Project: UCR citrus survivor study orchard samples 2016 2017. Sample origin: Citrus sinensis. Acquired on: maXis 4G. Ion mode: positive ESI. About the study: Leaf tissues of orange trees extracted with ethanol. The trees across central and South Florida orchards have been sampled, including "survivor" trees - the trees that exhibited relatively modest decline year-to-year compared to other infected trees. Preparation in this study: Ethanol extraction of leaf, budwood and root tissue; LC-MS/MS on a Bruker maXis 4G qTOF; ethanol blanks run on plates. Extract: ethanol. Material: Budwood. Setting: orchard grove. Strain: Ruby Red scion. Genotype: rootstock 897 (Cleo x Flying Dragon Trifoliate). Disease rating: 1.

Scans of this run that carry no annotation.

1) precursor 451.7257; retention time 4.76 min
164.122 (3), 203.068 (3), 224.055 (3), 248.097 (4), 291.137 (5), 307.093 (4), 318.149 (3), 319.161 (3), 323.659 (3), 333.676 (3), 346.161 (4), 353.190 (4), 397.203 (3), 401.178 (3), 415.712 (4), 429.738 (4), 437.728 (6), 451.728 (100)

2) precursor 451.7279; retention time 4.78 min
81.030 (3), 86.096 (3), 90.975 (4), 204.935 (3), 248.103 (4), 310.153 (3), 344.841 (3), 367.192 (4), 388.713 (4), 395.176 (3), 403.689 (3), 414.899 (3), 415.185 (4), 418.662 (3), 437.717 (3), 443.433 (4), 449.678 (3), 451.730 (100)

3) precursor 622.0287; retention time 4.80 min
194.968 (3), 245.938 (5), 248.981 (3), 287.946 (4), 290.924 (7), 292.003 (4), 331.958 (4), 393.044 (3), 393.969 (3), 395.963 (4), 415.972 (5), 417.997 (4), 475.985 (4), 477.987 (4), 539.998 (10), 548.693 (3), 619.127 (3), 622.027 (100)

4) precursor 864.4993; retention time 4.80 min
217.117 (10), 240.132 (14), 245.128 (14), 266.148 (25), 337.185 (37), 355.114 (11), 399.065 (13), 408.240 (9), 450.271 (11), 451.723 (8), 521.305 (10), 522.311 (11), 592.373 (12), 620.375 (15), 621.382 (12), 694.386 (12), 765.442 (10), 864.498 (100)

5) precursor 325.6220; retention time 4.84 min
81.071 (55), 95.011 (64), 105.045 (45), 116.001 (79), 131.973 (49), 133.098 (45), 157.071 (46), 179.085 (45), 180.995 (46), 186.023 (45), 188.957 (45), 199.077 (97), 258.091 (45), 266.055 (46), 282.097 (100), 293.088 (52), 305.936 (49), 313.106 (48)

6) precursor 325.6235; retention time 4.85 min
123.080 (73), 128.000 (52), 141.061 (55), 157.103 (72), 184.051 (57), 190.170 (54), 191.038 (57), 239.072 (42), 250.997 (55), 258.073 (43), 261.091 (49), 263.905 (48), 282.091 (75), 293.082 (100), 294.105 (58), 302.097 (55), 303.094 (82), 323.178 (55)

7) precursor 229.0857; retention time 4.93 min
83.086 (10), 141.965 (8), 149.062 (11), 149.134 (10), 159.041 (9), 163.936 (7), 175.037 (15), 183.073 (7), 183.168 (7), 187.038 (12), 199.255 (11), 200.976 (9), 201.051 (9), 204.968 (13), 205.011 (9), 211.076 (8), 214.063 (16), 229.084 (100)

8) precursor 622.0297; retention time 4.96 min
132.986 (4), 151.077 (3), 246.930 (3), 248.981 (4), 260.249 (4), 289.939 (4), 332.061 (3), 345.186 (3), 395.143 (5), 413.975 (7), 475.996 (6), 534.712 (2), 539.883 (2), 540.006 (15), 540.992 (2), 558.041 (3), 584.083 (3), 622.030 (100)

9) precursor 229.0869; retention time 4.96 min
115.052 (8), 132.053 (9), 135.075 (8), 143.055 (12), 146.961 (7), 159.043 (10), 169.069 (12), 173.063 (15), 175.034 (11), 176.046 (9), 181.948 (8), 186.068 (7), 186.929 (9), 204.964 (21), 208.959 (7), 213.058 (12), 214.056 (8), 229.083 (100)

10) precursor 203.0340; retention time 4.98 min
120.051 (6), 143.999 (8), 147.045 (22), 148.043 (8), 159.042 (9), 169.023 (6), 175.041 (6), 178.970 (11), 186.958 (12), 188.976 (9), 203.031 (100)

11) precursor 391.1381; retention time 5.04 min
95.044 (7), 147.117 (6), 151.075 (23), 153.126 (7), 178.028 (6), 221.036 (8), 222.991 (6), 223.071 (7), 241.090 (9), 253.071 (100), 254.070 (9), 256.085 (9), 258.961 (6), 279.159 (7), 320.957 (6), 330.930 (7), 387.015 (6), 389.120 (22)

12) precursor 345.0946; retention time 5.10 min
105.035 (7), 125.078 (9), 151.040 (8), 163.073 (11), 199.198 (11), 200.048 (9), 234.751 (9), 242.065 (7), 267.016 (8), 275.139 (7), 284.921 (9), 292.874 (7), 297.995 (7), 315.048 (20), 329.072 (22), 330.072 (30), 330.964 (10), 345.099 (100)

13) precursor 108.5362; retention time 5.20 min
87.003 (10), 89.505 (12), 96.010 (36), 97.515 (27), 98.511 (100), 99.239 (8), 105.021 (9)

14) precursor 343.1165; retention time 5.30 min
135.050 (8), 135.117 (14), 193.048 (38), 205.048 (7), 210.089 (8), 223.096 (7), 233.061 (7), 233.084 (6), 242.167 (7), 253.086 (10), 284.068 (8), 310.083 (12), 313.061 (21), 313.091 (12), 316.936 (6), 327.094 (12), 327.152 (11), 343.119 (100)

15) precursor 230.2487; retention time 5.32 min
83.012 (12), 131.052 (7), 134.004 (6), 137.012 (10), 141.958 (7), 156.083 (5), 159.046 (10), 169.069 (8), 171.048 (20), 171.083 (10), 175.034 (10), 182.951 (6), 186.074 (9), 213.053 (19), 230.250 (100)

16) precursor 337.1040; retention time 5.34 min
113.132 (7), 145.951 (7), 194.898 (9), 202.993 (7), 213.902 (6), 251.048 (6), 259.091 (11), 263.202 (5), 266.178 (7), 267.202 (6), 269.790 (13), 276.108 (7), 279.038 (11), 298.032 (7), 298.115 (6), 304.028 (9), 319.282 (4), 337.103 (100)

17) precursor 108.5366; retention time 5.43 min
86.008 (19), 87.004 (100), 95.011 (18), 96.010 (38), 97.028 (18)

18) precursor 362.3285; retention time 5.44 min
163.075 (10), 188.977 (5), 189.927 (6), 273.081 (7), 281.091 (5), 291.163 (6), 294.914 (4), 299.949 (5), 300.284 (20), 301.295 (11), 316.194 (5), 325.123 (5), 337.213 (6), 339.230 (6), 344.306 (5), 349.055 (5), 356.914 (5), 362.331 (100)

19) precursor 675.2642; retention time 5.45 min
422.894 (29), 471.196 (16), 497.184 (21), 500.172 (22), 514.183 (18), 556.197 (40), 557.212 (42), 560.202 (17), 570.210 (19), 574.203 (25), 576.198 (19), 613.897 (16), 629.229 (87), 630.220 (87), 631.216 (36), 633.231 (19), 647.234 (51), 675.268 (100)

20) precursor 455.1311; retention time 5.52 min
97.104 (8), 132.986 (15), 173.118 (9), 181.004 (14), 195.979 (9), 198.991 (11), 227.178 (8), 264.930 (11), 275.940 (7), 336.218 (12), 337.108 (7), 370.865 (15), 385.946 (13), 387.895 (9), 391.214 (10), 414.871 (8), 425.068 (14), 455.135 (100)

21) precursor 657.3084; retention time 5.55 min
86.092 (2), 124.078 (3), 133.084 (3), 169.086 (2), 187.094 (4), 227.089 (4), 228.131 (2), 267.087 (2), 336.917 (2), 353.135 (2), 413.177 (13), 414.167 (2), 417.958 (2), 453.202 (3), 524.912 (2), 616.107 (2), 619.321 (2), 657.310 (100)

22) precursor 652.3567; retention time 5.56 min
129.053 (38), 169.089 (18), 187.097 (100), 245.137 (68), 246.136 (21), 294.044 (20), 298.222 (17), 337.102 (73), 338.105 (36), 373.187 (30), 413.171 (50), 429.425 (24), 431.239 (34), 535.107 (18), 559.261 (36), 617.323 (90), 618.320 (43), 652.350 (56)

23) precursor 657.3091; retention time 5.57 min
117.958 (2), 134.998 (2), 166.089 (3), 187.094 (3), 212.116 (3), 227.088 (3), 245.139 (4), 413.085 (2), 413.180 (13), 414.180 (2), 453.208 (9), 454.154 (2), 454.225 (2), 514.651 (3), 633.666 (3), 637.152 (2), 654.361 (3), 657.311 (100)

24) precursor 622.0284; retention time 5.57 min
125.994 (5), 188.099 (5), 204.969 (6), 206.970 (5), 243.947 (8), 245.139 (6), 245.946 (5), 289.943 (5), 331.955 (9), 333.952 (5), 347.205 (6), 351.958 (5), 353.962 (5), 393.969 (6), 413.946 (4), 540.008 (11), 558.027 (6), 622.025 (100)

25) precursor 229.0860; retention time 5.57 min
84.077 (9), 119.974 (9), 140.958 (4), 149.017 (5), 149.064 (3), 159.046 (7), 159.967 (4), 160.007 (8), 163.940 (4), 170.075 (6), 175.039 (6), 181.955 (16), 187.043 (5), 191.019 (7), 204.968 (12), 204.987 (11), 229.083 (100)

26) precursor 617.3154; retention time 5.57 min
187.094 (34), 188.103 (11), 227.125 (25), 240.890 (11), 245.141 (15), 246.900 (13), 248.911 (11), 269.938 (14), 270.001 (11), 307.958 (10), 431.230 (14), 464.128 (10), 481.043 (13), 531.121 (10), 551.750 (11), 594.002 (11), 602.295 (14), 617.317 (100)

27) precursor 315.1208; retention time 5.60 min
81.030 (8), 121.100 (8), 149.014 (8), 149.058 (100), 149.139 (12), 150.060 (19), 163.041 (15), 169.008 (8), 187.207 (12), 227.116 (10), 240.068 (9), 241.045 (7), 241.070 (16), 254.290 (6), 277.111 (7), 292.963 (10), 299.270 (8), 315.123 (6)

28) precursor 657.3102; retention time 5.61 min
169.086 (2), 178.120 (2), 187.099 (4), 219.973 (2), 227.089 (3), 267.120 (2), 337.107 (5), 370.815 (3), 413.177 (20), 453.213 (5), 471.161 (2), 535.096 (3), 539.656 (2), 614.049 (2), 635.363 (2), 637.903 (2), 640.709 (2), 657.312 (100)

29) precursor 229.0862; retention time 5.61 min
97.065 (13), 113.058 (14), 118.953 (11), 119.976 (12), 128.950 (12), 129.051 (9), 137.096 (12), 159.042 (9), 159.111 (10), 186.059 (8), 186.957 (8), 187.038 (9), 187.954 (9), 196.090 (10), 202.093 (10), 204.968 (11), 213.056 (11), 229.084 (100)

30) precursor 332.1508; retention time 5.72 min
105.033 (10), 107.088 (7), 136.121 (8), 148.926 (9), 149.060 (100), 150.062 (15), 153.123 (5), 163.037 (10), 164.045 (5), 165.052 (6), 186.926 (8), 203.935 (5), 219.973 (7), 247.967 (5), 297.149 (9), 308.128 (4), 313.228 (5), 330.285 (5)

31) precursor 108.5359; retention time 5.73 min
77.999 (37), 87.006 (46), 95.013 (26), 96.009 (100), 98.015 (27), 105.013 (25)

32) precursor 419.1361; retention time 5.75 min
236.952 (6), 253.031 (9), 274.069 (6), 328.059 (11), 337.114 (6), 343.081 (8), 343.867 (5), 361.097 (23), 362.097 (7), 370.905 (7), 386.091 (5), 389.042 (5), 389.090 (52), 390.093 (12), 403.482 (5), 404.104 (12), 417.209 (21), 419.134 (100)

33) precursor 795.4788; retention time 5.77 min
217.133 (13), 314.187 (5), 359.166 (12), 399.207 (9), 444.262 (12), 456.215 (11), 541.310 (12), 542.292 (6), 542.306 (7), 568.326 (6), 569.296 (8), 571.312 (6), 655.401 (11), 682.386 (18), 683.401 (7), 767.490 (10), 792.300 (7), 795.482 (100)

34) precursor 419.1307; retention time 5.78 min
115.054 (10), 133.087 (9), 197.016 (9), 199.078 (9), 232.046 (10), 299.006 (9), 328.052 (16), 339.230 (9), 344.163 (11), 346.075 (22), 361.093 (52), 387.131 (9), 389.087 (82), 390.091 (13), 404.103 (18), 405.134 (9), 417.223 (50), 419.134 (100)

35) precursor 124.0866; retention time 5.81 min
90.950 (12), 124.087 (100)

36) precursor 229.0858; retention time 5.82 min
105.035 (22), 114.972 (5), 130.872 (17), 165.068 (10), 171.009 (11), 171.079 (13), 181.952 (22), 185.058 (9), 187.012 (7), 189.076 (5), 192.925 (8), 204.968 (20), 205.969 (8), 211.070 (11), 213.007 (8), 229.088 (100)

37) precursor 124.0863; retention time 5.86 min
121.961 (5), 124.087 (100)

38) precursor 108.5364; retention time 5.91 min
86.002 (65), 87.005 (65), 96.009 (100), 99.013 (55), 105.852 (27)

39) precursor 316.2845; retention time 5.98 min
81.072 (6), 105.043 (7), 113.084 (9), 149.061 (50), 150.060 (7), 151.099 (7), 163.039 (20), 164.046 (11), 197.054 (8), 225.009 (6), 250.256 (18), 261.221 (6), 274.934 (11), 280.264 (19), 291.956 (8), 298.231 (8), 311.044 (7), 316.288 (100)

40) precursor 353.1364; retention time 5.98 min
125.054 (7), 136.113 (9), 175.111 (13), 187.078 (9), 196.901 (7), 216.021 (11), 218.920 (16), 220.906 (11), 284.890 (7), 294.119 (8), 295.110 (9), 305.977 (7), 306.913 (10), 314.006 (10), 321.108 (100), 330.915 (9), 349.059 (12), 353.131 (63)

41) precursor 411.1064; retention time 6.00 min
166.987 (57), 216.895 (57), 290.974 (57), 295.009 (75), 309.029 (65), 316.828 (72), 324.134 (57), 328.956 (82), 333.385 (72), 342.874 (87), 345.071 (70), 350.826 (90), 354.155 (100), 362.885 (65), 366.029 (82), 366.923 (57), 381.124 (72), 396.101 (72)

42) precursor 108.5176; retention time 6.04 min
86.989 (27), 87.005 (100), 94.007 (25), 95.032 (21), 96.010 (94), 102.975 (10)

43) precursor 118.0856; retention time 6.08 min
95.032 (15), 118.088 (100)

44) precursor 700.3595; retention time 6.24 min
336.256 (5), 347.090 (5), 349.161 (4), 358.661 (4), 365.100 (8), 478.017 (5), 497.182 (11), 498.193 (4), 525.169 (4), 537.305 (20), 538.308 (6), 557.198 (4), 631.229 (5), 657.265 (4), 658.274 (5), 660.258 (4), 696.848 (4), 700.356 (100)

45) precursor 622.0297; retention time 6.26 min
222.245 (5), 242.935 (4), 245.936 (6), 250.992 (5), 266.945 (4), 269.932 (4), 329.954 (5), 351.961 (5), 395.991 (4), 408.944 (5), 455.984 (4), 477.991 (8), 500.172 (4), 540.007 (12), 546.820 (4), 555.131 (4), 582.174 (4), 622.028 (100)

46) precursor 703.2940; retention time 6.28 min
93.068 (18), 107.086 (17), 135.118 (23), 160.925 (9), 327.085 (12), 333.122 (8), 338.373 (8), 340.062 (7), 341.069 (12), 359.087 (8), 371.114 (100), 372.121 (15), 389.122 (13), 391.129 (9), 658.276 (8), 686.160 (9), 686.263 (8), 703.297 (49)

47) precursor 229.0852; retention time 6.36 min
115.966 (54), 129.052 (65), 133.100 (52), 145.925 (41), 157.061 (50), 171.082 (54), 181.951 (67), 186.955 (100), 187.080 (24), 189.058 (48), 201.057 (48), 210.935 (63), 211.063 (39), 214.017 (70)

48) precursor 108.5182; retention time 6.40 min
77.996 (13), 87.005 (42), 96.008 (100), 97.015 (37), 104.036 (37)

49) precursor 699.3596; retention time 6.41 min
334.988 (9), 335.999 (7), 340.931 (11), 354.282 (9), 356.124 (7), 371.118 (11), 388.970 (7), 411.839 (9), 415.098 (10), 475.035 (12), 537.304 (16), 539.304 (8), 547.890 (8), 566.650 (8), 592.856 (11), 625.758 (8), 661.020 (8), 699.360 (100)

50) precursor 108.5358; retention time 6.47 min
87.003 (100), 89.909 (38), 90.947 (45), 96.008 (55), 105.013 (55)

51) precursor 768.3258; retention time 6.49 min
93.074 (7), 107.083 (15), 135.115 (20), 151.076 (5), 153.126 (38), 154.019 (5), 154.129 (10), 284.201 (7), 419.132 (100), 420.140 (20), 421.141 (9), 451.313 (5), 504.128 (7), 553.359 (6), 733.281 (7), 765.516 (12), 766.523 (7), 768.321 (30)

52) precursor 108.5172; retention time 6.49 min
87.002 (27), 96.008 (100), 98.014 (42), 99.013 (43), 105.001 (68)

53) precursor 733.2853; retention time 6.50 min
91.054 (10), 135.115 (49), 151.036 (9), 151.084 (9), 166.055 (11), 278.878 (10), 358.102 (10), 389.092 (50), 419.131 (100), 420.138 (47), 465.159 (9), 475.012 (10), 519.741 (10), 564.161 (9), 566.741 (11), 611.253 (10), 640.747 (10), 702.184 (10)

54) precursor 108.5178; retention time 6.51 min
82.014 (22), 87.004 (100), 96.016 (29)

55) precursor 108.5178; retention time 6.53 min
86.992 (5), 87.006 (27), 95.510 (14), 96.010 (27), 97.513 (23), 97.615 (13), 98.358 (10), 98.512 (100), 106.518 (16)

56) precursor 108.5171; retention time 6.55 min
87.002 (16), 95.850 (9), 96.009 (32), 97.515 (29), 98.511 (100), 98.585 (7), 99.349 (5)

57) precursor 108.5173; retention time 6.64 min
77.998 (17), 87.003 (100), 96.010 (81), 98.011 (22), 99.952 (23)

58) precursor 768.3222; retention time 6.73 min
135.100 (7), 135.117 (16), 153.127 (77), 154.131 (7), 326.067 (8), 327.119 (10), 354.108 (7), 389.104 (8), 397.012 (10), 401.126 (100), 402.124 (25), 411.094 (7), 419.135 (27), 441.117 (12), 563.147 (7), 573.054 (7), 621.862 (8), 768.320 (15)

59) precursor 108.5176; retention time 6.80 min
87.003 (20), 96.004 (12), 98.012 (12), 98.513 (100)

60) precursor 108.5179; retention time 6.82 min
86.938 (14), 87.006 (9), 87.285 (8), 98.512 (100)

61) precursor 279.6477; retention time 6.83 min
97.104 (26), 136.919 (22), 144.907 (21), 149.011 (22), 149.130 (31), 152.931 (21), 153.006 (26), 162.139 (31), 175.147 (22), 184.080 (24), 210.966 (26), 221.933 (31), 240.099 (100), 258.050 (32), 259.053 (34), 259.969 (24), 261.177 (22), 263.239 (46)

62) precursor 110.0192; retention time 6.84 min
76.999 (11), 78.000 (15), 78.990 (12), 81.069 (9), 82.993 (9), 87.003 (100), 96.011 (67), 97.025 (15), 98.014 (13), 107.018 (11), 110.022 (10)

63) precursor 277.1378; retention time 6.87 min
84.962 (6), 93.070 (7), 118.026 (9), 131.002 (10), 134.927 (5), 149.000 (6), 149.020 (6), 156.035 (53), 157.040 (6), 165.042 (6), 167.025 (5), 177.166 (6), 213.931 (5), 233.015 (5), 240.089 (7), 257.144 (7), 275.267 (5), 277.137 (100)

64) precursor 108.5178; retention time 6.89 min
86.006 (49), 87.003 (100), 89.950 (13), 96.007 (56)

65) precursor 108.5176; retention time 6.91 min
82.993 (49), 87.005 (77), 96.009 (100), 96.023 (71), 104.014 (42)

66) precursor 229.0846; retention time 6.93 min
143.054 (9), 163.939 (15), 168.058 (9), 172.051 (10), 175.036 (25), 176.974 (14), 181.938 (8), 186.949 (11), 197.064 (8), 204.968 (17), 229.086 (100)

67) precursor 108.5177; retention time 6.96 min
87.004 (100), 92.116 (38), 95.898 (25), 96.029 (16), 96.091 (18), 96.129 (14)

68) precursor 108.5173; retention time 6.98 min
77.998 (18), 87.003 (63), 96.010 (100), 105.016 (12)

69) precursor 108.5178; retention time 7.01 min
86.005 (54), 87.003 (43), 87.082 (46), 95.013 (87), 95.032 (41), 95.993 (40), 96.009 (100)

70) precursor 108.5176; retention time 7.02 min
87.002 (100), 88.023 (29), 96.009 (73)

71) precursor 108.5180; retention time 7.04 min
87.004 (100), 90.906 (21), 96.009 (36), 97.007 (16), 99.011 (9)

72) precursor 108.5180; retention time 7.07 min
87.003 (39), 96.008 (100), 97.006 (17), 99.118 (9), 104.042 (27)

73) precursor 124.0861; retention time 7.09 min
84.961 (12), 100.030 (11), 100.944 (9), 116.921 (7), 124.086 (100)

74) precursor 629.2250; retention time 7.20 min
225.076 (16), 341.239 (12), 374.790 (14), 441.195 (24), 451.070 (13), 453.153 (31), 469.170 (26), 481.154 (12), 483.162 (15), 496.181 (15), 497.166 (19), 541.204 (42), 542.213 (16), 569.200 (65), 570.196 (26), 573.193 (16), 575.506 (11), 629.227 (100)
